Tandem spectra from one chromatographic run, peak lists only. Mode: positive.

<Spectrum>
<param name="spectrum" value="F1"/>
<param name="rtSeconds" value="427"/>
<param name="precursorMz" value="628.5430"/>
<masses>89.057 122.104 133.089 134.095 149.127 151.117 179.115 189.167 205.052 321.234 322.239 327.183 331.215 354.070 415.242 415.263 487.438 613.487</masses>
<heights>0.550 0.245 0.891 0.253 0.227 0.212 0.259 0.214 0.194 0.648 0.686 0.375 0.259 0.265 0.269 1.000 0.246 0.194</heights>
</Spectrum>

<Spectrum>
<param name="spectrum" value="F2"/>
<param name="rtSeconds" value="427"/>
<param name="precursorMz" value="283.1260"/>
<masses>89.061 133.086 135.046 152.108 172.172 195.124 201.166 214.164 216.882 239.185 241.119 242.242 245.081 255.123 266.258</masses>
<heights>0.262 0.327 0.807 0.769 0.500 0.305 1.000 0.385 0.673 0.327 0.481 0.404 0.307 0.327 0.423</heights>
</Spectrum>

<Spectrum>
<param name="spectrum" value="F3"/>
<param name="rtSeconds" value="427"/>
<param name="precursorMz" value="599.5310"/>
<masses>121.099 149.132 159.860 177.111 179.062 199.113 205.051 249.261 277.210 299.284 316.229 319.232 441.213 444.444 446.417 543.464 543.490 545.479</masses>
<heights>0.862 0.473 0.345 0.310 0.380 0.371 0.440 0.552 0.336 0.871 0.362 0.382 0.397 1.000 0.560 0.350 0.745 0.773</heights>
</Spectrum>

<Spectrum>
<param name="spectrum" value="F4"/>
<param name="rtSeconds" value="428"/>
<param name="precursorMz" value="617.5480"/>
<masses>67.055 121.100 135.114 137.137 145.104 187.152 241.198 243.207 261.222 263.237 273.263 277.210 335.258 337.273 339.289 339.302 599.503 600.504</masses>
<heights>0.140 0.130 0.166 0.121 0.107 0.105 0.102 0.168 0.144 0.109 0.111 0.156 0.172 0.133 0.320 0.115 1.000 0.106</heights>
</Spectrum>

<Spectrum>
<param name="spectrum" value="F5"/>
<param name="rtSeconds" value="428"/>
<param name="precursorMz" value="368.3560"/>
<masses>105.072 177.161</masses>
<heights>0.812 1.000</heights>
</Spectrum>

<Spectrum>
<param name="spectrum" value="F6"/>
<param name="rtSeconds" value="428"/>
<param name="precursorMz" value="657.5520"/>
<masses>133.093 147.108 197.125 285.090 502.144 640.133 640.524 655.485</masses>
<heights>0.798 0.797 0.622 0.446 0.730 0.784 0.598 1.000</heights>
</Spectrum>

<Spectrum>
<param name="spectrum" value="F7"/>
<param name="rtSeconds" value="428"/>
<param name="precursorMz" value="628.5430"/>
<masses>89.054 133.079 133.089 133.099 175.151 190.171 205.044 245.192 279.993 293.283 313.274 319.220 321.254 375.253 375.268 415.247 416.239 609.560</masses>
<heights>0.340 0.372 0.536 0.267 0.267 0.276 0.474 0.310 0.276 0.259 0.414 0.414 0.423 0.445 0.409 1.000 0.265 0.293</heights>
</Spectrum>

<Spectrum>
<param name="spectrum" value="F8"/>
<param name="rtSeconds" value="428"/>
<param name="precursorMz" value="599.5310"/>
<masses>87.045 107.051 136.122 144.101 145.104 163.146 313.166 318.243 319.231 339.287 434.408 525.331 526.469 527.486 543.419 543.476 544.475 545.488</masses>
<heights>0.900 0.817 0.900 0.717 0.667 0.767 0.934 0.681 0.750 1.000 0.750 0.833 0.683 0.934 1.000 0.791 0.917 0.995</heights>
</Spectrum>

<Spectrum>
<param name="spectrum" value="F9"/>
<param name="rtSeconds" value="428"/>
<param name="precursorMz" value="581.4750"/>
<masses>89.065 117.959 133.088 160.004 177.110 183.180 282.272 301.211 301.229 302.214 303.233 327.185 327.197 371.228 465.414 527.370 543.199 562.386</masses>
<heights>0.555 0.176 0.408 0.464 0.779 0.241 0.612 0.611 1.000 0.992 0.742 0.229 0.181 0.185 0.185 0.899 0.185 0.297</heights>
</Spectrum>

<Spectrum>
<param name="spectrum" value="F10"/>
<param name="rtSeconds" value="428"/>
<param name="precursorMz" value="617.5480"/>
<masses>95.087 105.072 121.103 133.103 135.116 179.150 261.225 318.253 335.257 337.269 339.289 340.295 371.300 505.425 526.462 543.476 599.501 600.502</masses>
<heights>0.189 0.218 0.186 0.326 0.379 0.463 0.195 0.182 0.180 0.161 0.653 0.179 0.201 0.386 0.186 0.221 1.000 0.423</heights>
</Spectrum>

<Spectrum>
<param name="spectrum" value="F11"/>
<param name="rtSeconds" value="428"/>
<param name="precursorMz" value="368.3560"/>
<masses>130.161 217.201 261.254 288.075 312.339 329.957</masses>
<heights>1.000 0.591 0.500 0.409 0.545 0.614</heights>
</Spectrum>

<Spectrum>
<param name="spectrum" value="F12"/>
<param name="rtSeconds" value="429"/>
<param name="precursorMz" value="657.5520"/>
<masses>318.296 320.229 534.210 585.563 655.496</masses>
<heights>0.695 1.000 0.898 0.710 0.927</heights>
</Spectrum>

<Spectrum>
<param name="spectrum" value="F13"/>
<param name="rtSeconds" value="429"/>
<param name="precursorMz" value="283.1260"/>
<masses>87.042 89.057 90.062 204.977 224.155 228.145 241.241 242.114 269.111</masses>
<heights>0.545 0.993 1.000 0.637 0.652 0.696 0.609 0.696 0.957</heights>
</Spectrum>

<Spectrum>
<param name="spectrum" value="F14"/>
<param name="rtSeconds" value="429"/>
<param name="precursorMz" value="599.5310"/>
<masses>93.070 109.104 159.122 169.152 171.119 261.222 265.246 277.290 319.225 339.290 345.280 350.287 507.451 526.456 527.481 543.476 545.473 545.496</masses>
<heights>0.480 0.299 0.364 0.656 0.299 0.325 0.280 0.279 0.279 0.464 0.286 0.260 0.273 0.305 0.474 1.000 0.249 0.387</heights>
</Spectrum>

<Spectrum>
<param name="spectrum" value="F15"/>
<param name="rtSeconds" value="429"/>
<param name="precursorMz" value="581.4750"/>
<masses>89.061 119.085 133.142 177.114 221.145 283.181 301.220 302.209 309.271 371.231 375.205 471.309 475.010 504.357 509.360 527.358 539.380 581.479</masses>
<heights>1.000 0.181 0.330 0.233 0.252 0.175 0.417 0.281 0.194 0.515 0.204 0.408 0.233 0.233 0.602 0.660 0.204 0.184</heights>
</Spectrum>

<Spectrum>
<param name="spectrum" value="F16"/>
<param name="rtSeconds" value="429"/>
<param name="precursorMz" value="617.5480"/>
<masses>93.068 95.088 109.101 121.103 233.189 243.215 261.221 317.249 339.289 474.364 477.363 525.464 525.485 543.479 599.500 600.487 600.517 601.508</masses>
<heights>0.170 0.130 0.146 0.195 0.135 0.126 0.202 0.215 0.518 0.125 0.131 0.174 0.128 0.231 1.000 0.125 0.503 0.284</heights>
</Spectrum>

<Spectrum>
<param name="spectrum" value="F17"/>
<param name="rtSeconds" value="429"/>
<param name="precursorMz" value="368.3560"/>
<masses>85.065 214.162 215.180 283.267 313.194 326.221 326.969 327.086 328.090 328.284</masses>
<heights>0.724 0.655 0.586 0.621 0.621 0.586 1.000 0.621 0.966 0.586</heights>
</Spectrum>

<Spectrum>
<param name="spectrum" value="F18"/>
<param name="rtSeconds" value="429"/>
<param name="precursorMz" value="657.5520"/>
<masses>82.077 285.188</masses>
<heights>0.985 1.000</heights>
</Spectrum>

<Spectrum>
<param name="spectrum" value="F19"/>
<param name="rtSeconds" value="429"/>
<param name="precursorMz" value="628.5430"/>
<masses>89.061 133.081 139.118 238.174 277.222 319.214 321.241 321.328 327.311 375.256 401.329 412.337 468.377 475.445 545.943 572.494 611.528 626.521</masses>
<heights>0.442 0.701 0.364 0.402 0.336 0.749 1.000 0.364 0.364 0.415 0.377 0.351 0.675 0.338 0.364 0.325 0.636 0.857</heights>
</Spectrum>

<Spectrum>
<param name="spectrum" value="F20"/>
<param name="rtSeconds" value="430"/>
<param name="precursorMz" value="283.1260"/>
<masses>121.101 128.076 133.100 135.979 147.110 163.880 203.053 203.063 228.104 243.173 256.173 267.061 283.126</masses>
<heights>0.694 0.364 0.446 0.345 0.347 0.391 1.000 0.320 0.372 0.347 0.568 0.467 0.545</heights>
</Spectrum>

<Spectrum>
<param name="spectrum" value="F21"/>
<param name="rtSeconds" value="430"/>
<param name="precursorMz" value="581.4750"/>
<masses>87.040 89.058 133.088 195.121 222.133 225.132 301.218 303.217 303.232 313.179 325.281 339.290 340.279 371.232 485.314 529.357 537.432 538.410</masses>
<heights>0.160 0.307 0.600 0.407 0.140 0.180 1.000 0.381 0.312 0.133 0.160 0.120 0.133 0.240 0.187 0.153 0.193 0.147</heights>
</Spectrum>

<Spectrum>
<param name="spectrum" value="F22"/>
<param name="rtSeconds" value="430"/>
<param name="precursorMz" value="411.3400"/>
<masses>52.048 60.915 83.086 97.100 109.059 123.084 133.924 148.122 149.128 163.146 177.170 231.176 271.214 273.256 313.295 327.272 367.137 393.359</masses>
<heights>1.000 0.422 0.577 0.461 0.519 0.422 0.366 0.366 0.507 0.408 0.366 0.450 0.481 0.479 0.479 0.422 0.563 0.394</heights>
</Spectrum>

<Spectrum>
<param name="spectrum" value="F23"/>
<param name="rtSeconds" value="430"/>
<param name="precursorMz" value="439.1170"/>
<masses>57.069 89.057 98.098 116.053 118.053 140.143 148.004 172.115 204.178 218.004 225.968 234.044 267.022 269.013 283.201 374.272 382.066 384.062</masses>
<heights>0.216 0.121 0.156 0.666 0.097 0.543 0.180 1.000 0.125 0.111 0.105 0.131 0.485 0.142 0.182 0.113 0.187 0.103</heights>
</Spectrum>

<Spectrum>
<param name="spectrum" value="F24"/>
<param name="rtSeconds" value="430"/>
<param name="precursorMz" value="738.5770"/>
<masses>83.086 145.032 149.131 160.122 173.081 173.132 177.049 177.061 297.080 302.220 318.248 466.369 597.486 598.488 599.485 599.504 736.912 738.587</masses>
<heights>0.029 0.070 0.030 0.094 0.024 0.035 0.084 0.078 0.024 0.053 0.046 0.028 1.000 0.579 0.035 0.035 0.024 0.052</heights>
</Spectrum>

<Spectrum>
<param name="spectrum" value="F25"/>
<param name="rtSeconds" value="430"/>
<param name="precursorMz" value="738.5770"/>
<masses>133.103 145.031 163.043 163.149 177.055 263.247 285.227 412.367 469.367 482.294 524.303 597.486 597.724 598.488 599.510 617.695 699.661 738.575</masses>
<heights>0.049 0.082 0.048 0.032 0.122 0.039 0.048 0.062 0.038 0.071 0.069 1.000 0.030 0.436 0.039 0.040 0.056 0.030</heights>
</Spectrum>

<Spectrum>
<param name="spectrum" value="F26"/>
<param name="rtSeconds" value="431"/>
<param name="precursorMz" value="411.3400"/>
<masses>97.068 139.145 145.102 157.104 163.164 165.157 213.160 227.179 241.072 299.238 300.252 309.248 323.198 327.264 328.267 367.133 393.341 394.354</masses>
<heights>0.395 0.377 0.342 0.368 0.184 0.228 0.219 0.228 0.395 0.184 1.000 0.237 0.412 0.281 0.403 0.228 0.403 0.228</heights>
</Spectrum>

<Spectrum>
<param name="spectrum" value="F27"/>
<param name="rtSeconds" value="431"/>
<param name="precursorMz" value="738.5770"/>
<masses>109.102 117.030 145.105 149.061 163.042 177.052 283.166 297.079 304.265 329.211 335.262 597.484 597.891 598.489 598.511 599.506 697.574</masses>
<heights>0.020 0.030 0.021 0.032 0.031 0.068 0.021 0.042 0.024 0.022 0.027 1.000 0.043 0.360 0.120 0.029 0.033</heights>
</Spectrum>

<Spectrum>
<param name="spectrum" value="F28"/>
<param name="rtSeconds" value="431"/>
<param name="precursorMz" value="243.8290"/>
<masses>109.106 116.048 124.085 131.087 133.102 144.094 147.112 155.071 187.154 201.166 202.085 206.136 242.280</masses>
<heights>0.600 0.686 0.415 0.452 0.514 0.400 0.657 0.998 0.428 1.000 0.514 0.451 0.455</heights>
</Spectrum>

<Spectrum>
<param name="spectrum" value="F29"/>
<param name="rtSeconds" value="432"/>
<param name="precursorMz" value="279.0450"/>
<masses>67.057 109.101 135.114 173.131 187.096 201.045 246.800</masses>
<heights>0.046 0.059 0.124 0.157 0.086 1.000 0.038</heights>
</Spectrum>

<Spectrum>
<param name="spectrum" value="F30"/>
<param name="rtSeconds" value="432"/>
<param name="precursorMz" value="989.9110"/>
<masses>93.071 171.131 337.271 491.524 491.730 549.385 589.434 615.145 660.515 673.489 707.512 708.507 709.512 710.538 767.567 769.595 817.503 819.629</masses>
<heights>0.293 0.373 0.373 1.000 0.560 0.280 0.360 0.360 0.628 0.774 0.480 0.373 0.280 0.440 0.413 0.614 0.293 0.400</heights>
</Spectrum>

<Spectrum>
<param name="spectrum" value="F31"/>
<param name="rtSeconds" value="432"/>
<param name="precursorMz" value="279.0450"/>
<masses>81.067 149.132 165.120 181.154 191.993 195.126 199.154 201.048 202.053 260.125 261.228</masses>
<heights>0.069 0.052 0.172 0.051 0.051 0.047 0.097 1.000 0.048 0.051 0.075</heights>
</Spectrum>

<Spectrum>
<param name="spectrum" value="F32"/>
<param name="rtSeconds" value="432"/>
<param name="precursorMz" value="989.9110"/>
<masses>236.128 243.210 353.226 354.238 415.325 507.371 597.475 667.429 673.509 674.505 676.358 707.507 861.332 874.275 902.572 920.698 962.834 972.136</masses>
<heights>0.513 1.000 0.197 0.205 0.290 0.308 0.504 0.205 0.333 0.231 0.402 0.795 0.273 0.487 0.197 0.470 0.197 0.316</heights>
</Spectrum>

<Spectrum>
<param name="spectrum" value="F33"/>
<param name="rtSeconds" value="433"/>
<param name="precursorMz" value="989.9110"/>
<masses>133.068 179.107 239.180 245.188 336.251 339.281 468.128 575.416 595.487 643.499 659.510 660.508 673.513 691.497 693.516 894.674 901.634 987.773</masses>
<heights>0.915 0.179 0.329 0.214 0.186 0.300 0.186 0.357 0.179 0.464 0.257 1.000 0.586 0.207 0.307 0.264 0.222 0.386</heights>
</Spectrum>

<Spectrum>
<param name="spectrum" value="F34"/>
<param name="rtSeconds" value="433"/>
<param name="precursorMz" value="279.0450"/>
<masses>81.064 123.002 173.051 201.047 202.052 265.257</masses>
<heights>0.042 0.040 0.034 1.000 0.159 0.039</heights>
</Spectrum>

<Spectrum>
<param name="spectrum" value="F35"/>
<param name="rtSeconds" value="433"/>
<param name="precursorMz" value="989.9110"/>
<masses>173.125 378.277 412.171 523.462 523.628 529.372 545.391 574.438 673.505 675.508 707.474 707.504 857.386 905.502 927.668 944.550 958.718 987.739</masses>
<heights>0.113 0.101 0.101 0.101 0.122 0.189 0.097 0.193 1.000 0.092 0.223 0.134 0.134 0.164 0.101 0.092 0.126 0.122</heights>
</Spectrum>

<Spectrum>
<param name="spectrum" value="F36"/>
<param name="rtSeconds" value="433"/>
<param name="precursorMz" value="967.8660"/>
<masses>110.030 131.826 235.030 249.716 469.122 523.320 531.933 572.477 656.069 671.446 671.479 673.497 687.472 688.491 689.497 689.698 769.669 939.249</masses>
<heights>0.134 0.209 0.540 0.142 0.142 0.142 0.435 0.180 0.197 0.151 0.209 0.276 0.610 1.000 0.151 0.142 0.352 0.561</heights>
</Spectrum>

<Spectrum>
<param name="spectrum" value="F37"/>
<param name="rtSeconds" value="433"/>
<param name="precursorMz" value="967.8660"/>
<masses>187.133 453.174 519.438 552.346 636.511 637.464 639.503 647.509 655.476 685.373 687.475 688.478 689.506 754.522 760.603 850.595 934.739 965.700</masses>
<heights>0.139 0.090 0.190 0.142 0.113 0.165 0.161 0.161 0.523 0.126 1.000 0.181 0.126 0.203 0.219 0.094 0.145 0.174</heights>
</Spectrum>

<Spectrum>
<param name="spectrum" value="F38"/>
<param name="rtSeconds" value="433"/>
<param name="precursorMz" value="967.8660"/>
<masses>353.235 547.373 596.368 623.481 636.468 638.496 671.480 671.511 672.498 674.521 684.477 687.481 688.485 689.478 863.565 950.852 951.016 965.707</masses>
<heights>0.130 0.075 0.097 0.054 0.109 0.099 0.128 0.058 0.107 0.107 0.056 1.000 0.176 0.099 0.093 0.107 0.139 0.177</heights>
</Spectrum>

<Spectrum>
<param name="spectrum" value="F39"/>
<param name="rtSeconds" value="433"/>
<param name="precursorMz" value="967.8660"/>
<masses>143.189 211.969 261.221 291.196 308.200 353.232 456.206 543.416 622.387 637.463 653.483 654.481 687.480 688.490 780.909 867.679 879.596 882.982</masses>
<heights>0.091 0.076 0.080 0.084 0.087 0.179 0.117 0.138 0.102 0.178 0.128 0.098 1.000 0.639 0.124 0.113 0.076 0.087</heights>
</Spectrum>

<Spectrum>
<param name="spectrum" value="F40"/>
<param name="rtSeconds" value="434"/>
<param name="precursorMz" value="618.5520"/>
<masses>95.088 173.132 199.145 243.209 261.219 317.287 318.295 335.252 339.262 339.288 525.471 526.465 527.480 543.484 599.501 600.489 600.517 601.507</masses>
<heights>0.224 0.146 0.195 0.186 0.427 0.154 0.154 0.157 0.139 0.381 0.325 0.222 0.188 0.167 1.000 0.178 0.235 0.171</heights>
</Spectrum>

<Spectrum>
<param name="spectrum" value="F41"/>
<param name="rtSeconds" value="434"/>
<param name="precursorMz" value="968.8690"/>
<masses>351.221 353.233 393.189 579.337 589.649 642.443 657.497 671.478 671.503 673.504 686.372 687.481 688.455 688.490 688.514 689.492 795.570 966.731</masses>
<heights>0.077 0.147 0.077 0.077 0.100 0.102 0.110 0.084 0.112 0.172 0.120 1.000 0.090 0.345 0.083 0.260 0.075 0.137</heights>
</Spectrum>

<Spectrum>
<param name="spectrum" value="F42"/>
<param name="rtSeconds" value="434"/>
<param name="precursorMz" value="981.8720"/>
<masses>67.058 156.150 262.826 339.278 351.241 395.239 428.131 491.360 516.374 531.407 631.479 652.427 652.483 653.459 669.462 685.490 688.525 795.553</masses>
<heights>0.322 1.000 0.265 0.244 0.478 0.278 0.256 0.256 0.578 0.333 0.456 0.356 0.500 0.400 0.545 0.699 0.722 0.267</heights>
</Spectrum>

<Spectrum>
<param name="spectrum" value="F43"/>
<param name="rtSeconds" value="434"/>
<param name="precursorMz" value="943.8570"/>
<masses>103.041 140.067 148.116 275.200 302.220 331.232 353.227 385.194 613.486 614.476 615.491 617.446 646.490 665.490 669.456 672.503 799.599 874.690</masses>
<heights>0.299 0.312 0.377 0.662 0.299 0.260 0.338 0.390 0.636 1.000 0.779 0.351 0.610 0.494 0.532 0.675 0.260 0.442</heights>
</Spectrum>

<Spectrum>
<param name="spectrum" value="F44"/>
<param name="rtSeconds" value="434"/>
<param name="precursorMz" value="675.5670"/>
<masses>129.101 321.247 336.338 367.200 375.139 376.329 377.259 393.252 393.353 438.339 460.273 475.315 478.350 587.423 588.422 639.455 647.474 657.506</masses>
<heights>0.340 0.349 0.910 0.290 0.500 0.390 0.320 0.517 1.000 0.390 0.500 0.920 0.590 0.360 0.350 0.260 0.390 0.260</heights>
</Spectrum>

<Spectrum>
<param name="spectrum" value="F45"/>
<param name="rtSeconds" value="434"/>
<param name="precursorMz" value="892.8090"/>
<masses>233.234 245.220 275.231 335.209 335.240 337.278 459.270 539.382 557.717 564.407 575.461 597.470 598.443 612.461 614.474 614.705 616.415 875.706</masses>
<heights>0.350 0.363 0.423 0.524 0.653 0.457 0.397 0.988 0.451 0.504 0.746 0.591 0.350 0.343 0.477 0.383 0.336 1.000</heights>
</Spectrum>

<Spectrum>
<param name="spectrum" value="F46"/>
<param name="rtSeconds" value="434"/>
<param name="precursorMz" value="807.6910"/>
<masses>119.089 184.068 245.114 263.128 265.207 339.302 349.240 355.268 387.281 481.359 495.353 529.360 529.374 531.401 633.507 635.439 695.524 805.534</masses>
<heights>0.249 0.418 0.317 0.351 0.271 0.520 0.396 0.441 0.260 0.339 0.385 1.000 0.539 0.396 0.645 0.351 0.351 0.271</heights>
</Spectrum>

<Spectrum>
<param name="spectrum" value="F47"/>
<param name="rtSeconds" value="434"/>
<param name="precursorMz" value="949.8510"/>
<masses>165.166 273.259 453.169 466.294 477.334 481.386 535.355 581.444 621.463 637.476 653.464 653.599 654.480 655.480 693.517 735.446 918.656 947.678</masses>
<heights>0.028 0.031 0.047 0.044 0.033 0.044 0.046 0.040 0.031 0.029 1.000 0.126 0.322 0.130 0.033 0.032 0.049 0.076</heights>
</Spectrum>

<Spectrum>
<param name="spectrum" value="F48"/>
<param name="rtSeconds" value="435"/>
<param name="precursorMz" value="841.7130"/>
<masses>135.113 165.085 280.259 294.246 298.276 523.402 543.424 547.432 561.377 633.384 644.600 645.605 655.489 662.603 662.632 663.613 680.625 797.611</masses>
<heights>0.544 0.176 0.203 0.368 0.181 0.165 0.542 0.160 0.224 0.234 0.687 0.166 0.261 1.000 0.770 0.528 0.783 0.176</heights>
</Spectrum>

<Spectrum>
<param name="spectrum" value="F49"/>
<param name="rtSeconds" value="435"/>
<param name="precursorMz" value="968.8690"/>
<masses>339.249 353.225 498.399 513.437 549.380 655.495 669.463 671.485 678.461 687.443 687.482 687.640 688.455 688.497 805.576 854.595 966.721 968.861</masses>
<heights>0.157 0.172 0.177 0.226 0.226 0.428 0.180 0.654 0.187 0.226 1.000 0.251 0.143 0.276 0.177 0.467 0.246 0.330</heights>
</Spectrum>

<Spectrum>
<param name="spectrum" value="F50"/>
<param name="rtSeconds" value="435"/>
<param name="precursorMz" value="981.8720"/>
<masses>223.099 367.208 447.244 475.261 509.389 539.361 588.348 609.461 632.493 636.518 655.425 666.516 669.442 670.468 685.462 893.604 894.616 895.626</masses>
<heights>0.440 1.000 0.614 0.560 0.560 0.600 0.614 0.827 0.726 0.627 0.480 0.961 0.560 0.667 0.894 0.453 0.614 0.853</heights>
</Spectrum>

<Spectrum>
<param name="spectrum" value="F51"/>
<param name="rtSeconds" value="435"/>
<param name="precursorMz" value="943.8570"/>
<masses>67.055 213.166 233.226 293.206 333.212 411.283 515.427 604.543 613.501 634.388 647.486 648.476 648.527 665.431 669.470 688.477 709.617 907.716</masses>
<heights>0.270 0.562 0.821 0.236 0.291 0.292 0.270 0.225 0.225 1.000 0.551 0.326 0.416 0.247 0.371 0.270 0.303 0.247</heights>
</Spectrum>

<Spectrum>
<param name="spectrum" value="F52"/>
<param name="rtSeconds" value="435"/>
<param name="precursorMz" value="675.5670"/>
<masses>101.061 114.067 121.095 145.099 195.061 309.275 347.245 364.206 375.335 377.265 392.247 393.353 394.371 421.203 455.424 489.337 519.388 526.631</masses>
<heights>0.329 0.260 0.384 0.247 0.288 0.288 0.301 0.370 1.000 0.274 0.371 0.795 0.260 0.274 0.658 0.260 0.301 0.987</heights>
</Spectrum>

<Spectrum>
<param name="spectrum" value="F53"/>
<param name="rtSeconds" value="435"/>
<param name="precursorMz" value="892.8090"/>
<masses>119.083 277.221 337.266 413.344 495.420 500.366 539.442 556.459 566.420 597.471 599.502 613.471 613.507 615.447 616.474 874.704 875.661 875.710</masses>
<heights>0.421 0.322 0.415 0.238 0.243 0.238 0.224 0.346 0.220 1.000 0.234 0.747 0.278 0.488 0.752 0.238 0.239 0.623</heights>
</Spectrum>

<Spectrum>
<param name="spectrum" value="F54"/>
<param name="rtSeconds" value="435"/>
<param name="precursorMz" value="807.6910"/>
<masses>119.086 177.056 203.084 265.104 313.271 377.248 407.287 455.325 492.344 525.318 638.468 664.519 691.471 776.582 789.465 790.605 791.603 805.521</masses>
<heights>0.387 0.269 0.516 0.258 0.333 0.258 0.355 1.000 0.419 0.301 0.387 0.301 0.365 0.279 0.258 0.452 0.430 0.430</heights>
</Spectrum>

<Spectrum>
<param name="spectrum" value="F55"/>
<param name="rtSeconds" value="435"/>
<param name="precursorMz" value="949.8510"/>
<masses>119.087 225.072 245.228 293.203 433.278 467.366 529.272 590.479 630.501 653.474 654.478 655.488 655.517 668.443 686.261 781.588 809.359 934.706</masses>
<heights>0.037 0.032 0.170 0.038 0.057 0.062 0.073 0.037 0.048 1.000 0.740 0.297 0.068 0.033 0.033 0.040 0.040 0.037</heights>
</Spectrum>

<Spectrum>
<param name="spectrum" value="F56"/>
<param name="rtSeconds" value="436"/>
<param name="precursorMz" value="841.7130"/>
<masses>254.175 280.265 351.255 394.371 408.374 410.214 423.260 455.364 509.379 521.358 543.367 662.580 662.608 663.600 670.502 679.511 680.630 681.622</masses>
<heights>0.120 0.135 0.117 0.139 0.237 0.105 0.179 0.102 0.108 0.142 0.142 0.280 1.000 0.764 0.203 0.120 0.206 0.111</heights>
</Spectrum>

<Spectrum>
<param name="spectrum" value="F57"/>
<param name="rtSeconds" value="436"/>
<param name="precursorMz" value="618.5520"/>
<masses>81.069 119.085 133.101 149.135 191.139 261.221 333.240 335.256 339.289 340.284 409.363 507.442 519.417 520.444 525.460 526.476 599.499 600.505</masses>
<heights>0.159 0.132 0.097 0.185 0.217 0.293 0.138 0.124 0.459 0.149 0.104 0.102 0.132 0.120 0.249 0.118 1.000 0.612</heights>
</Spectrum>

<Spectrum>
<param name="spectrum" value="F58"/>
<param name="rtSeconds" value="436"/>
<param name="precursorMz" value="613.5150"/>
<masses>123.118 149.137 187.147 239.181 243.210 259.202 259.251 277.223 317.216 339.289 503.426 521.438 525.463 533.419 577.429 595.461 596.485 599.505</masses>
<heights>0.271 0.249 0.318 0.236 0.329 0.337 0.254 0.304 0.290 0.398 0.315 0.312 0.536 0.509 0.419 0.456 0.270 1.000</heights>
</Spectrum>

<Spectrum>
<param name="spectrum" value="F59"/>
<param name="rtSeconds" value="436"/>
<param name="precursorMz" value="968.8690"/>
<masses>229.795 353.230 508.391 637.453 639.496 653.465 654.494 655.476 671.487 673.508 687.478 688.481 688.716 689.476 690.464 693.014 881.576 966.680</masses>
<heights>0.051 0.301 0.058 0.305 0.056 0.061 0.061 0.080 0.121 0.059 1.000 0.593 0.064 0.062 0.067 0.054 0.070 0.097</heights>
</Spectrum>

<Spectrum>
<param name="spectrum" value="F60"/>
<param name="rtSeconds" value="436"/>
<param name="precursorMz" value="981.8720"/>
<masses>163.110 163.134 259.174 291.198 368.209 493.411 543.372 635.487 635.515 653.471 682.183 685.475 735.494 751.057 783.557 893.610 954.051 965.680</masses>
<heights>0.875 0.597 0.472 0.694 0.472 0.667 0.486 0.653 1.000 0.778 0.528 0.880 0.986 0.500 0.528 0.528 0.611 0.598</heights>
</Spectrum>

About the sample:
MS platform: Xevo TQ MS
Study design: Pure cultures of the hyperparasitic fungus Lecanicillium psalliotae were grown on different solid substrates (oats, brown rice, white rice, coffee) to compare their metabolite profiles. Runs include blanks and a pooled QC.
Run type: blank
Project: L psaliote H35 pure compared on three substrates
